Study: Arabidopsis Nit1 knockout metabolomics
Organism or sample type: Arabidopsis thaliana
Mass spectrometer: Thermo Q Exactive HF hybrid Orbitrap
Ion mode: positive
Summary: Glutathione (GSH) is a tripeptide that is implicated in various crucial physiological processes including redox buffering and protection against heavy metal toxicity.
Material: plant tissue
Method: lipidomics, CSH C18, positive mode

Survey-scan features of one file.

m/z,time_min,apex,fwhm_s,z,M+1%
163.133,0.04,1.4e6,5,-,-
214.099,0.07,8.2e5,7,-,-
149.023,0.15,2.6e6,8,-,-
149.023,0.23,2.7e6,4,-,-
149.023,0.25,3.1e6,4,-,-
149.023,0.33,2.4e6,2,-,-
202.126,0.37,2.9e6,1,-,-
436.143,0.37,8.1e5,1,-,-
611.161,0.38,4.3e6,2,1,32
414.161,0.38,4.3e6,2,1,18
149.023,0.38,3.1e6,5,-,-
399.122,0.38,2.5e6,1,1,21
236.168,0.38,2.3e6,2,1,7
252.109,0.38,1.9e6,2,-,-
741.224,0.38,1.8e6,1,1,33
237.069,0.38,1.0e6,1,-,-
633.121,0.39,4.5e6,2,1,29
381.080,0.39,2.5e6,2,-,-
433.113,0.39,2.2e6,2,-,-
203.053,0.39,2.0e6,1,-,-
332.134,0.39,1.7e6,1,-,-
360.150,0.39,1.5e6,2,-,-
194.085,0.39,1.3e6,2,-,-
649.117,0.39,8.8e5,2,-,-
287.055,0.39,7.4e5,2,-,-
365.121,0.39,6.0e5,2,-,-
158.081,0.39,5.9e5,2,-,-
136.079,0.39,5.8e5,2,-,-
601.153,0.39,5.7e5,2,-,-
373.128,0.39,5.2e5,2,-,-
395.131,0.39,4.8e5,1,-,-
381.095,0.39,4.9e6,2,1,16
337.072,0.39,4.4e6,2,1,15
409.111,0.39,3.5e6,2,1,18
313.032,0.39,3.3e6,2,1,13
404.155,0.39,3.3e6,3,1,19
441.137,0.39,3.0e6,1,1,23
813.258,0.39,2.3e6,1,-,-
617.126,0.39,1.7e6,2,1,34
360.165,0.39,1.6e6,2,1,18
180.087,0.39,1.5e6,2,-,-
591.148,0.39,1.3e6,2,-,-
303.084,0.39,1.2e6,2,-,-
321.097,0.39,1.1e6,2,-,-
535.181,0.39,9.7e5,2,-,-
291.084,0.39,9.0e5,2,-,-
338.064,0.39,8.6e5,2,-,-
663.133,0.39,8.0e5,2,-,-
390.176,0.39,6.3e5,3,-,-
319.079,0.39,6.2e5,1,-,-
615.169,0.39,6.2e5,2,-,-
240.866,0.39,5.9e5,1,-,-
263.016,0.39,5.7e5,1,-,-
365.066,0.39,5.5e5,1,-,-
163.075,0.39,5.3e5,2,-,-
538.229,0.39,5.2e5,2,-,-
327.048,0.39,4.9e5,2,-,-
409.184,0.39,4.9e5,2,-,-
487.192,0.39,4.7e5,2,-,-
570.219,0.39,4.6e5,2,-,-
146.060,0.39,4.5e5,2,-,-
558.281,0.40,3.5e6,2,1,35
808.303,0.40,1.9e6,2,-,-
143.082,0.40,1.9e6,2,-,-
373.080,0.40,1.4e6,2,-,-
299.053,0.40,9.2e5,4,-,-
393.134,0.40,9.2e5,2,-,-
352.048,0.40,8.8e5,1,-,-
364.083,0.40,7.3e5,2,-,-
146.092,0.40,6.8e5,2,-,-
540.245,0.40,5.0e5,2,-,-
266.054,0.40,4.7e5,2,-,-
559.158,0.40,4.6e5,2,-,-
261.156,0.40,4.6e5,2,-,-
290.847,0.41,2.2e6,1,-,-
173.140,0.41,1.7e6,2,-,-
206.886,0.41,1.5e6,1,-,-
145.145,0.41,1.4e6,1,-,-
139.915,0.41,1.3e6,2,-,-
192.142,0.41,1.3e6,2,-,-
274.873,0.41,1.2e6,1,-,-
233.132,0.41,1.1e6,2,-,-
254.161,0.41,1.0e6,2,-,-
271.976,0.41,1.0e6,2,-,-
335.110,0.41,8.9e5,4,-,-
174.035,0.41,8.0e5,1,-,-
150.113,0.41,7.9e5,2,-,-
122.925,0.41,7.1e5,1,-,-
150.077,0.41,6.9e5,3,-,-
307.177,0.41,6.8e5,2,-,-
249.046,0.41,6.1e5,2,-,-
538.132,0.41,6.1e5,2,-,-
320.866,0.41,5.8e5,2,-,-
159.124,0.41,5.8e5,2,-,-
393.058,0.41,5.8e5,2,-,-
230.098,0.41,4.6e5,2,-,-
121.065,0.41,4.6e5,3,-,-
201.089,0.41,4.4e5,2,-,-
233.079,0.41,1.4e6,2,-,-
132.126,0.41,1.3e6,2,-,-
170.066,0.41,1.2e6,3,-,-
202.030,0.41,1.0e6,2,-,-
236.905,0.41,8.5e5,2,-,-
188.176,0.41,8.1e5,2,-,-
147.047,0.41,7.7e5,3,-,-
150.007,0.41,6.6e5,3,-,-
156.042,0.41,6.2e5,2,-,-
179.118,0.41,5.9e5,2,-,-
355.103,0.41,5.5e5,3,-,-
129.102,0.41,5.1e5,5,-,-
379.043,0.41,4.8e5,3,-,-
192.077,0.41,4.5e5,2,-,-
151.035,0.42,2.7e6,3,1,11
189.052,0.42,2.2e6,2,-,-
136.062,0.42,1.3e6,4,-,-
175.119,0.42,1.2e6,3,-,-
166.086,0.42,7.9e5,3,-,-
151.097,0.42,7.8e5,3,-,-
220.118,0.42,7.4e5,5,-,-
170.004,0.42,5.8e5,2,-,-
139.050,0.42,5.6e5,2,-,-
198.035,0.42,5.2e5,2,-,-
164.074,0.42,4.6e5,3,-,-
195.123,0.43,1.9e6,3,-,-
129.037,0.43,1.3e6,3,-,-
239.149,0.43,6.7e5,3,-,-
191.121,0.43,6.3e5,3,-,-
277.032,0.44,1.3e6,3,-,-
200.074,0.44,1.0e6,3,1,15
229.037,0.44,7.1e5,3,-,-
305.100,0.44,6.4e5,4,-,-
160.079,0.44,3.1e6,3,1,8
259.048,0.44,2.0e6,2,1,13
323.053,0.44,1.8e6,3,1,15
344.053,0.44,1.6e6,3,1,19
316.212,0.44,1.2e6,3,-,-
362.064,0.44,1.0e6,5,-,-
241.084,0.44,5.3e5,2,-,-
376.079,0.44,4.5e5,3,-,-
575.176,0.45,4.4e6,3,1,30
207.138,0.45,4.3e6,3,1,13
559.288,0.45,4.2e6,2,1,25
517.203,0.45,3.7e6,2,1,24
133.076,0.45,3.7e6,2,1,6
369.118,0.45,3.6e6,3,1,17
829.232,0.45,3.4e6,2,1,44
172.133,0.45,3.2e6,2,-,-
464.213,0.45,2.5e6,2,1,25
808.303,0.45,2.5e6,2,1,47
319.115,0.45,2.5e6,2,1,14
404.228,0.45,2.4e6,2,1,17
392.074,0.45,2.3e6,2,1,14
191.143,0.45,1.9e6,2,-,-
221.092,0.45,1.9e6,2,-,-
561.306,0.45,1.7e6,2,-,-
192.066,0.45,1.7e6,3,1,14
404.192,0.45,1.6e6,2,1,19
229.155,0.45,1.6e6,2,-,-
209.154,0.45,1.4e6,2,-,-
371.207,0.45,1.3e6,2,-,-
406.207,0.45,1.2e6,2,-,-
551.116,0.45,1.2e6,2,-,-
610.214,0.45,1.2e6,2,1,28
133.101,0.45,1.2e6,2,-,-
387.201,0.45,1.1e6,2,-,-
535.181,0.45,1.1e6,2,1,31
239.092,0.45,1.1e6,2,-,-
284.126,0.45,1.1e6,2,-,-
358.113,0.45,1.1e6,5,-,-
387.142,0.45,1.1e6,2,-,-
225.149,0.45,1.0e6,3,-,-
170.118,0.45,1.0e6,3,-,-
432.259,0.45,9.6e5,2,-,-
174.095,0.45,8.6e5,2,-,-
427.174,0.45,8.4e5,2,-,-
137.096,0.45,7.8e5,2,-,-
416.264,0.45,7.7e5,2,-,-
371.147,0.45,7.5e5,2,-,-
218.121,0.45,7.5e5,2,-,-
301.105,0.45,7.4e5,2,-,-
226.084,0.45,6.9e5,2,-,-
302.124,0.45,6.8e5,2,-,-
439.137,0.45,6.6e5,2,-,-
210.089,0.45,6.5e5,2,-,-
503.322,0.45,6.4e5,2,-,-
245.138,0.45,6.2e5,2,-,-
437.121,0.45,5.9e5,2,-,-
298.186,0.45,5.9e5,2,-,-
257.102,0.45,5.8e5,2,-,-
191.082,0.45,5.4e5,2,-,-
423.142,0.45,5.4e5,2,-,-
189.127,0.45,5.1e5,2,-,-
169.134,0.45,5.1e5,2,-,-
557.272,0.45,5.0e5,1,-,-
429.188,0.45,5.0e5,2,-,-
379.096,0.45,4.5e5,2,-,-
380.192,0.45,4.4e5,2,-,-
164.020,0.46,4.6e6,2,-,-
235.181,0.46,1.7e6,2,-,-
409.183,0.46,1.7e6,2,1,22
